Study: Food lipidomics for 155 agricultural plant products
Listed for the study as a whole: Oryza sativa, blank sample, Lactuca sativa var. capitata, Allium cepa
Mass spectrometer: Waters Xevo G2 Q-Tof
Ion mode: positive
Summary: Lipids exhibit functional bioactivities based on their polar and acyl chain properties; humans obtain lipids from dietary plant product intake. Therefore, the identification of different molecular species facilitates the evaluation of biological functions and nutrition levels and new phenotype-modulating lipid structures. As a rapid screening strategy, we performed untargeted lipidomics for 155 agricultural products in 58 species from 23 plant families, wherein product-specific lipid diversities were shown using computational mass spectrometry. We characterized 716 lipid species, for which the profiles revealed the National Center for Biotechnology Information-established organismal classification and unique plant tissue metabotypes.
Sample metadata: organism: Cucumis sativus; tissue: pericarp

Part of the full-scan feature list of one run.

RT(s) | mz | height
97 | 533.340 | 3.5e2
98 | 262.213 | 4.0e2
99 | 195.115 | 5.6e2
99 | 301.217 | 5.2e2
99 | 619.436 | 3.6e2
99 | 188.957 | 9.1e2
99 | 585.418 | 4.9e2
99 | 532.354 | 5.2e2
99 | 328.282 | 4.3e2
99 | 276.235 | 4.2e2
99 | 585.436 | 4.1e2
99 | 227.201 | 3.5e2
100 | 316.283 | 6.7e2
100 | 199.168 | 5.9e2
100 | 337.273 | 3.8e2
100 | 618.426 | 9.8e2
100 | 600.424 | 5.6e2
101 | 147.932 | 1.1e3
101 | 190.959 | 5.2e2
101 | 241.214 | 4.6e2
101 | 171.150 | 8.3e2
101 | 328.289 | 5.9e2
101 | 301.219 | 5.5e2
101 | 199.172 | 8.3e2
101 | 287.221 | 4.2e2
102 | 149.932 | 1.0e3
102 | 615.403 | 4.0e2
102 | 188.960 | 9.7e2
103 | 213.184 | 8.0e2
103 | 227.199 | 4.3e2
103 | 410.272 | 6.4e2
103 | 522.345 | 6.1e2
103 | 170.133 | 5.5e2
103 | 688.516 | 4.5e2
104 | 129.102 | 3.8e2
104 | 326.374 | 3.6e2
104 | 599.404 | 6.8e2
104 | 644.495 | 4.9e2
104 | 616.402 | 3.8e2
104 | 149.935 | 5.5e2
104 | 228.231 | 5.1e2
104 | 302.308 | 4.1e2
105 | 600.469 | 5.9e2
105 | 1033.319 | 7.1e2
105 | 408.266 | 5.6e2
106 | 522.354 | 5.1e2
106 | 616.417 | 4.8e2
106 | 149.025 | 4.0e2
106 | 207.158 | 3.5e2
106 | 619.427 | 1.4e3
106 | 583.413 | 7.2e2
106 | 197.002 | 6.0e2
106 | 615.404 | 5.4e2
106 | 479.293 | 5.9e2
106 | 326.379 | 4.7e2
106 | 1033.820 | 4.5e2
107 | 149.928 | 7.5e2
107 | 171.146 | 6.6e2
107 | 1033.072 | 5.0e2
107 | 196.997 | 3.8e2
107 | 602.425 | 1.1e3
107 | 597.397 | 3.7e2
107 | 241.210 | 3.6e2
107 | 190.958 | 1.1e3
107 | 181.123 | 5.7e2
107 | 856.527 | 5.7e2
107 | 226.161 | 4.5e2
107 | 139.038 | 3.8e2
108 | 583.418 | 4.4e2
108 | 600.421 | 4.8e2
108 | 409.269 | 3.8e2
108 | 367.257 | 6.8e2
108 | 149.022 | 5.3e2
108 | 562.361 | 3.8e2
108 | 512.414 | 7.2e2
108 | 273.146 | 4.3e2
109 | 402.353 | 8.3e2
109 | 534.367 | 1.3e3
109 | 355.280 | 7.8e2
109 | 367.264 | 6.6e2
109 | 634.427 | 4.4e2
109 | 586.427 | 4.3e2
110 | 574.363 | 9.3e2
110 | 966.599 | 5.7e2
111 | 575.366 | 8.2e2
111 | 672.427 | 5.0e2
112 | 155.115 | 5.4e2
112 | 602.415 | 9.7e2
112 | 470.388 | 5.7e2
112 | 468.390 | 5.4e2
112 | 519.334 | 8.1e2
112 | 171.150 | 7.5e2
112 | 237.174 | 4.3e2
113 | 1003.606 | 7.4e2
113 | 149.025 | 5.7e2
113 | 197.001 | 5.6e2
113 | 534.344 | 6.6e2
113 | 199.168 | 6.2e2
113 | 1002.600 | 5.3e2
113 | 617.429 | 5.0e2
